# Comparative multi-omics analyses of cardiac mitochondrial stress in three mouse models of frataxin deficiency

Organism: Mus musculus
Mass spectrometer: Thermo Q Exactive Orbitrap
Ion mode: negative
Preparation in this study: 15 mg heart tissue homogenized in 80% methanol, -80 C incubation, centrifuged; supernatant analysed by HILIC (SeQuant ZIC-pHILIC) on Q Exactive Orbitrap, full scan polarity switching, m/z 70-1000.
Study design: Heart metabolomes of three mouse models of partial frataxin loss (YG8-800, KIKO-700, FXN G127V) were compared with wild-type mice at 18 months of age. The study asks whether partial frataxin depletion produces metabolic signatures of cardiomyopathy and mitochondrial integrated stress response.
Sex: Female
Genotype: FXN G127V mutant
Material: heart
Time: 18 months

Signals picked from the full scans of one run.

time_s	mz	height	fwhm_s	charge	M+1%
1020	151.040	8.3e4	423	-	-
1020	123.045	3.0e4	244	-	-
1020	372.014	1.9e4	5	-	-
1022	195.906	1.3e5	81	-	-
1022	154.026	3.5e4	42	-	-
1022	196.903	3.4e4	81	-	-
1022	138.028	2.4e4	39	-	-
1022	188.035	2.1e4	216	-	-
1022	114.030	1.7e4	30	-	-
1022	89.046	1.5e4	12	-	-
1023	150.056	5.8e4	363	-	-
1023	76.012	2.7e4	352	-	-
1026	137.892	3.6e4	71	-	-
1026	105.038	2.1e4	249	-	-
1026	128.040	1.9e4	73	-	-
1027	120.035	3.2e4	224	-	-
1027	89.027	3.2e4	34	-	-
1027	177.048	3.2e4	241	-	-
1027	118.041	2.5e4	248	-	-
1027	175.040	1.7e4	114	-	-
1027	183.041	1.5e4	71	-	-
1028	202.987	2.8e4	244	-	-
1028	168.041	1.6e4	35	-	-
1028	89.046	1.4e4	19	-	-
1030	141.056	3.5e4	297	-	-
1030	137.044	1.6e4	38	-	-
1030	158.939	1.5e4	28	-	-
1031	391.021	5.5e4	295	-	-
1031	100.986	1.5e4	39	-	-
1033	117.929	1.5e5	75	1	10
1033	114.934	6.5e4	63	-	-
1033	291.027	5.0e4	317	-	-
1033	214.981	3.3e4	114	-	-
1033	134.897	2.5e4	77	-	-
1035	299.007	5.9e4	93	-	-
1035	283.029	5.0e4	132	-	-
1035	256.991	4.7e4	121	-	-
1035	118.927	3.9e4	69	-	-
1035	364.961	3.1e4	28	-	-
1035	261.017	2.7e4	78	-	-
1035	187.010	1.9e4	170	-	-
1035	334.969	1.7e4	87	-	-
1035	127.076	1.5e4	113	-	-
1035	260.963	1.5e4	94	-	-
1038	263.035	7.1e4	188	-	-
1038	108.045	7.0e4	292	-	-
1038	164.998	2.8e4	98	-	-
1039	153.019	1.4e5	414	1	9
1039	135.895	1.0e5	75	-	-
1039	132.900	4.8e4	69	-	-
1039	161.024	4.2e4	286	-	-
1039	177.032	3.4e4	85	-	-
1039	231.006	1.7e4	164	-	-
1039	195.041	1.6e4	186	-	-
1041	119.025	2.0e4	39	-	-
1041	153.067	1.9e4	141	-	-
1041	140.072	1.6e4	143	-	-
1042	207.009	4.0e4	126	-	-
1042	142.996	2.3e4	18	-	-
1042	193.050	1.7e4	101	-	-
1042	166.062	1.7e4	12	-	-
1042	152.072	1.6e4	57	-	-
1043	365.031	2.7e4	43	-	-
1043	99.028	1.5e4	53	-	-
1045	116.972	1.3e5	49	-	-
1045	127.040	7.0e4	449	-	-
1045	115.023	2.3e4	290	-	-
1045	128.040	1.8e4	26	-	-
1046	260.976	8.2e4	142	-	-
1046	282.958	6.7e4	45	-	-
1046	328.984	2.0e4	27	-	-
1046	166.994	1.5e4	20	-	-
1047	381.009	3.5e4	63	-	-
1047	143.021	2.5e4	58	-	-
1047	204.971	2.2e4	31	-	-
1047	345.015	1.9e4	31	-	-
1047	463.012	1.9e4	45	-	-
1047	170.082	1.8e4	171	-	-
1047	446.964	1.6e4	27	-	-
1047	113.027	1.6e4	39	-	-
1049	127.001	1.7e5	47	-	-
1049	305.023	6.7e4	26	-	-
1049	181.009	5.6e4	50	-	-
1049	246.981	4.5e4	34	-	-
1050	99.006	1.6e5	135	-	-
1050	146.966	1.0e5	26	-	-
1050	149.024	5.3e4	414	-	-
1050	263.012	3.6e4	24	-	-
